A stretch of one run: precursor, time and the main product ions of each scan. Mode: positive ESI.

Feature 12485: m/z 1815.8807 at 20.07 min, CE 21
mz[165.0811] = 81.3
mz[177.3696] = 69.9
mz[187.8297] = 74.3
mz[213.4798] = 76.7
mz[234.4713] = 84.6
mz[243.8568] = 71.3
mz[372.3743] = 78.6
mz[856.9198] = 75.6
mz[1284.2899] = 100.0
mz[1787.7421] = 94.5

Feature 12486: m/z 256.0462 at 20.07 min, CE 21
mz[125.1075] = 10.3
mz[194.0094] = 58.9
mz[256.0462] = 100.0

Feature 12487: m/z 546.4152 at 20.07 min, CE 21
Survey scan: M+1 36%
mz[85.9257] = 38.5
mz[146.1870] = 39.0
mz[156.1379] = 100.0
mz[235.2060] = 45.3
mz[238.2998] = 37.5
mz[283.8691] = 42.1
mz[307.0106] = 51.4
mz[385.9462] = 42.6

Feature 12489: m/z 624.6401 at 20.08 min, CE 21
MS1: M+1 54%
mz[88.1121] = 100.0
mz[89.1153] = 17.3
mz[154.8925] = 15.7
mz[167.8575] = 18.6
mz[225.0430] = 16.8
mz[243.8952] = 18.8
mz[272.8984] = 18.8
mz[344.0063] = 13.7
mz[374.8886] = 15.1
mz[513.2576] = 38.8
mz[571.8074] = 18.1

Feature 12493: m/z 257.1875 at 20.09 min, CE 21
mz[134.1469] = 0.9
mz[150.8453] = 0.8
mz[170.0598] = 1.0
mz[195.0120] = 1.4
mz[196.0047] = 0.9
mz[226.8970] = 0.9
mz[247.7237] = 0.9
mz[257.1875] = 100.0

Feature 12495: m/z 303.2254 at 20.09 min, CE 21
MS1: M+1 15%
mz[88.1120] = 12.8
mz[95.0346] = 5.5
mz[102.1277] = 100.0
mz[264.0126] = 5.7

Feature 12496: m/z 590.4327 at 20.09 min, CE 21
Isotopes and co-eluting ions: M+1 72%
mz[102.1278] = 100.0
mz[115.9856] = 16.6
mz[127.8961] = 13.0
mz[238.8620] = 13.8
mz[330.8473] = 20.8
mz[545.2245] = 14.2
mz[590.4332] = 21.0

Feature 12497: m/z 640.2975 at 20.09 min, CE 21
mz[100.0918] = 15.7
mz[102.1277] = 100.0
mz[168.0344] = 15.2
mz[187.0151] = 18.0
mz[207.9789] = 16.0
mz[422.2813] = 14.8
mz[486.8387] = 14.8
mz[538.5361] = 17.4

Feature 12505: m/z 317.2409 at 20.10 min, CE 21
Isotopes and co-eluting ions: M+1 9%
mz[75.9168] = 8.3
mz[102.1277] = 100.0
mz[147.9646] = 6.6
mz[206.2515] = 7.2

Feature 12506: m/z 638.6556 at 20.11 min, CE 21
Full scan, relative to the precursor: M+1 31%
mz[92.9939] = 5.0
mz[102.1277] = 100.0
mz[236.2467] = 4.8
mz[244.1500] = 4.7
mz[259.7487] = 4.8
mz[299.3065] = 7.1
mz[313.9503] = 4.8
mz[340.9452] = 5.4
mz[401.3285] = 4.5
mz[537.5351] = 13.3
mz[565.5646] = 11.2
mz[570.0002] = 4.5
mz[638.6548] = 24.6

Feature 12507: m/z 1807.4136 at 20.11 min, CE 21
mz[179.1475] = 84.1
mz[184.3026] = 91.3
mz[184.4065] = 84.1
mz[192.8190] = 93.3
mz[204.5687] = 93.5
mz[254.0993] = 86.0
mz[299.4301] = 88.0
mz[400.3932] = 87.4
mz[478.4246] = 86.6
mz[633.3964] = 88.6
mz[730.2861] = 100.0
mz[1510.7731] = 96.7

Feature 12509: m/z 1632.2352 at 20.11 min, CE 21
mz[158.8319] = 88.4
mz[218.2767] = 74.9
mz[254.0921] = 76.9
mz[346.5557] = 83.8
mz[377.8881] = 76.4
mz[466.2963] = 71.3
mz[859.0287] = 100.0
mz[1219.6234] = 77.2
mz[1232.5092] = 70.1

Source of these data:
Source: Homo sapiens; human cytomegalovirus
Acquired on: Thermo Orbitrap Exploris 240
Preparation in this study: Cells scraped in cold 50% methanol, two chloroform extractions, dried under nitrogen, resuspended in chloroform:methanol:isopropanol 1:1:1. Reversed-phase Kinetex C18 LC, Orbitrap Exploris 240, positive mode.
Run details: material: cultured primary fibroblast cells; method: positive mode, reversed phase C18; dose: 100 ug/mL; strain: primary human foreskin fibroblasts (HFF); time: 72 hours post infection; treatment: HCMV infection with phosphonoacetic acid
Study: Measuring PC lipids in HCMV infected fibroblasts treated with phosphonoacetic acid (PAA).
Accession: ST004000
